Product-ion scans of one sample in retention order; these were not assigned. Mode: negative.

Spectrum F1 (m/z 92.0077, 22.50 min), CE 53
# top (above 50% of base peak)
51.7852	51.7885

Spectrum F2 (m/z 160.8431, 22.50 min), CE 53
# top (above 50% of base peak)
160.8433
# low (below 5%)
54.1976	54.6126	56.7112	63.2907	70.4480	139.0618	142.3425	147.7600

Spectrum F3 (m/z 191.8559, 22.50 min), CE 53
# top (above 50% of base peak)
61.9883	145.8636
# high (20-50%)
163.8744
# mid (5-20%)
63.0337	185.2160

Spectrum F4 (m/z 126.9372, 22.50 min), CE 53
# top (above 50% of base peak)
82.9466
# mid (5-20%)
61.4100

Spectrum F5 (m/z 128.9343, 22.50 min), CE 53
# top (above 50% of base peak)
84.9437
# high (20-50%)
91.9893	91.9938	113.1490

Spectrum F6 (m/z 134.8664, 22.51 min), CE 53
# top (above 50% of base peak)
92.0262	134.8671
# high (20-50%)
65.0145	89.0251
# mid (5-20%)
66.0098

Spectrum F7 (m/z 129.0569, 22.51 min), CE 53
# top (above 50% of base peak)
84.9438
# high (20-50%)
91.9898	118.9305	122.0702

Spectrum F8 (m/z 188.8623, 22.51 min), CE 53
# top (above 50% of base peak)
61.9884
# high (20-50%)
91.9889	124.8928	128.3181
# mid (5-20%)
74.2205	75.2041	77.2331	80.8372	96.3202	101.6598	167.4992	182.6336

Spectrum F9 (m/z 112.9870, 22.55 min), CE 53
# top (above 50% of base peak)
68.9958
# low (below 5%)
91.9909	112.9873

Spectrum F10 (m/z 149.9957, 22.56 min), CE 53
# top (above 50% of base peak)
74.0901	80.0511	86.7078	91.9911	100.2353	102.7573
# high (20-50%)
51.3346	51.8563	53.4836	85.1974

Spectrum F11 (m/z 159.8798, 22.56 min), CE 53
# top (above 50% of base peak)
61.9885	141.8698	159.8801
# high (20-50%)
91.9915
# mid (5-20%)
104.9579	105.1458

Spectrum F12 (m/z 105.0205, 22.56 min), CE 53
# top (above 50% of base peak)
59.0138
# mid (5-20%)
59.0680	69.9188	71.0756	91.9906	94.1236	95.1077

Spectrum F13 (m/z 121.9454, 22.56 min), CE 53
# top (above 50% of base peak)
61.9884
# high (20-50%)
94.0306
# mid (5-20%)
62.0767	82.0390	111.9216

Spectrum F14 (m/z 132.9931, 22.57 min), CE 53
# top (above 50% of base peak)
68.9959
# high (20-50%)
71.0139	91.9910	115.0050
# mid (5-20%)
57.8894	60.0472

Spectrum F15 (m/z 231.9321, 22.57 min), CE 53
# top (above 50% of base peak)
61.9883
# high (20-50%)
91.9913
# mid (5-20%)
208.7623	212.7938

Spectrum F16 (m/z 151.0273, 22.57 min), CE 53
# top (above 50% of base peak)
52.5503	55.3308	61.7779	63.3364	63.6303	63.9999	90.2842	92.7664	151.0272

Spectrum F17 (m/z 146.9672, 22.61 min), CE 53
# top (above 50% of base peak)
61.9883

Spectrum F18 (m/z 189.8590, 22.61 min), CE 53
# top (above 50% of base peak)
61.9883	143.8666
# high (20-50%)
161.8772
# mid (5-20%)
189.8590

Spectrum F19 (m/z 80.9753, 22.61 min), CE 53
# top (above 50% of base peak)
75.0916

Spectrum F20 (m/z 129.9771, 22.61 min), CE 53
# top (above 50% of base peak)
61.9883
# mid (5-20%)
91.9897
# low (below 5%)
87.9066	88.0414	115.9076

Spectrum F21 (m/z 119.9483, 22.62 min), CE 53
# top (above 50% of base peak)
61.9883
# mid (5-20%)
55.8827	68.9850	92.4655	104.6606	110.3119
# low (below 5%)
51.8572	69.2514	71.3428	74.1740

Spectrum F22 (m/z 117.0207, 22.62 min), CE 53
# top (above 50% of base peak)
73.0297
# high (20-50%)
117.0215
# mid (5-20%)
54.0364	66.9389

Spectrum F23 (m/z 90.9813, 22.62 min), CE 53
# top (above 50% of base peak)
68.0695	85.7050

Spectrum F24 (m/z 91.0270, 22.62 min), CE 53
# top (above 50% of base peak)
59.6434	91.0290

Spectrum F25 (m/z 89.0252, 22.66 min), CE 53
# top (above 50% of base peak)
89.0251
# low (below 5%)
70.3316	71.8298	82.3937	84.4330	87.0098

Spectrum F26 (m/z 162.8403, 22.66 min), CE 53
# top (above 50% of base peak)
162.8405
# mid (5-20%)
61.9883
# low (below 5%)
53.0402	91.9899	112.9962

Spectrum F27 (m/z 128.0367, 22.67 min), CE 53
# top (above 50% of base peak)
128.0368
# mid (5-20%)
71.9270	82.0303	91.9872	91.9930	113.9743	117.8768

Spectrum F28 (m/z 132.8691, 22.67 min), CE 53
# top (above 50% of base peak)
68.9961	132.8689
# mid (5-20%)
112.9871

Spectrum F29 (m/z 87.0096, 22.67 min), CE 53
# top (above 50% of base peak)
58.7575	60.6780	61.0646	70.1199

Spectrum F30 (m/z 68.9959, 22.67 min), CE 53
# top (above 50% of base peak)
53.5577	62.3983	64.0140

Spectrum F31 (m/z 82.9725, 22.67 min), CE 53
# top (above 50% of base peak)
55.4207	55.8372

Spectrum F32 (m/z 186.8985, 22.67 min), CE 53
# top (above 50% of base peak)
61.9883
# high (20-50%)
122.8956
# mid (5-20%)
63.9196	124.1235	131.0389	177.1286	186.8991

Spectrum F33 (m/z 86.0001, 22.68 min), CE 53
# top (above 50% of base peak)
86.0003
# high (20-50%)
54.2215	57.9318

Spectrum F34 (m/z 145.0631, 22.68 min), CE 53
# top (above 50% of base peak)
67.9233	94.8821	108.8626	128.8779

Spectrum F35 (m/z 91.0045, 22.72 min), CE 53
# top (above 50% of base peak)
64.8067

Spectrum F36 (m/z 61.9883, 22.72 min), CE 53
# top (above 50% of base peak)
61.9883

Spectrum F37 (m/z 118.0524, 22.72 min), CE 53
# top (above 50% of base peak)
72.0091	74.0250	91.9918
# high (20-50%)
63.0327	94.9616

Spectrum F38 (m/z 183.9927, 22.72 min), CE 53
# top (above 50% of base peak)
68.9959
# high (20-50%)
69.9994	113.9901
# mid (5-20%)
57.9756	91.9896

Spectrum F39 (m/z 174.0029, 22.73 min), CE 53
# top (above 50% of base peak)
61.9884
# mid (5-20%)
52.3302	55.8507	63.1816	64.4948	69.2229	82.8819

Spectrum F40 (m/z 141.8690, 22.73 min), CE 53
# top (above 50% of base peak)
53.6220	55.6723	67.6616	71.4016	86.5181	87.3096	91.9898

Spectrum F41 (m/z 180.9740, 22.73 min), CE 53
# top (above 50% of base peak)
91.9935	92.0263	92.9210	135.0332

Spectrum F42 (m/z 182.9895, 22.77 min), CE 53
# top (above 50% of base peak)
68.9958
# high (20-50%)
112.9872

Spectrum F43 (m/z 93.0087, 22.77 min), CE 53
# top (above 50% of base peak)
76.1472	86.6696

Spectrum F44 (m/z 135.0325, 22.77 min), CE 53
# top (above 50% of base peak)
92.0262	135.0328
# high (20-50%)
65.0146
# mid (5-20%)
57.0582	66.0097	66.9536	89.0251	91.9898

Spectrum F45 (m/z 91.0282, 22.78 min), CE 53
# top (above 50% of base peak)
51.8119	53.8279	55.1805	67.5325	69.0568	73.6322	79.0627

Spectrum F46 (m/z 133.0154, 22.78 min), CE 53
# top (above 50% of base peak)
68.9959
# high (20-50%)
115.0056
# mid (5-20%)
50.0588

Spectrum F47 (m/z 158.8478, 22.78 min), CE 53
# top (above 50% of base peak)
122.5179	136.3279	148.2098	158.8479
# high (20-50%)
51.4993	52.0367	58.5971	59.3673	63.4658	79.0698	112.3238	122.6636

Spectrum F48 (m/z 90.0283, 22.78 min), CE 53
# top (above 50% of base peak)
70.0329	90.0286

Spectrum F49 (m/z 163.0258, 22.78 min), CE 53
# top (above 50% of base peak)
61.9884
# high (20-50%)
58.5112	79.3571	80.4160	87.6953	91.9904	125.2339

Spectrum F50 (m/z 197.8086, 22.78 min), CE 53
# top (above 50% of base peak)
61.9884
# mid (5-20%)
63.5339	67.2868	81.5804	89.8780	91.9926	97.4527	119.7598	146.5292

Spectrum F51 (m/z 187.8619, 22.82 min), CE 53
# top (above 50% of base peak)
61.9883	141.8695
# high (20-50%)
159.8800
# mid (5-20%)
187.8624

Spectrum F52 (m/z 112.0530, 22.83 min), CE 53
# top (above 50% of base peak)
112.0531
# mid (5-20%)
91.9911	107.9591
# low (below 5%)
55.9597

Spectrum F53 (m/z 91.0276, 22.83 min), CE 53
# top (above 50% of base peak)
61.3079	83.7524	86.6940	86.8800	89.2441

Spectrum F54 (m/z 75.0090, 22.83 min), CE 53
# top (above 50% of base peak)
75.0091
# mid (5-20%)
51.2553	55.0990	60.0789	60.2689

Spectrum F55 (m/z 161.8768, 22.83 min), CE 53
# top (above 50% of base peak)
143.8667	161.8768
# high (20-50%)
53.8224	59.7892	75.3261	91.2906	95.1969	98.4643
# mid (5-20%)
54.9137	57.2739

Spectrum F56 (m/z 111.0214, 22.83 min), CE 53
# top (above 50% of base peak)
111.0217
# high (20-50%)
79.4542	89.6930

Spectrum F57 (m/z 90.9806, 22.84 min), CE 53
# top (above 50% of base peak)
68.2287	69.7544	83.5223	88.0936

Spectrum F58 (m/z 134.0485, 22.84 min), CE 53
# top (above 50% of base peak)
134.0491
# high (20-50%)
92.0260	107.0378
# mid (5-20%)
56.9920	81.8746

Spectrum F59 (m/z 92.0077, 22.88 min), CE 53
# top (above 50% of base peak)
54.5414	86.7055

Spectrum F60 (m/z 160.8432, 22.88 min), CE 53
# top (above 50% of base peak)
160.8434
# mid (5-20%)
91.9905
# low (below 5%)
62.8850	119.0406

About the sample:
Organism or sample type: Mus musculus
Instrument: Thermo Q Exactive Orbitrap
Preparation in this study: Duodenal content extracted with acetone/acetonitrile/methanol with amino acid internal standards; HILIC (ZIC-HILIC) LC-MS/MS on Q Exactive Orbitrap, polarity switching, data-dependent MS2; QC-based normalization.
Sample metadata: treatment: intracerebroventricular leptin; dose: 3 µg per mouse; time: 4 h after injection; material: duodenum intestinal content; sample source: Intestinal content
Study: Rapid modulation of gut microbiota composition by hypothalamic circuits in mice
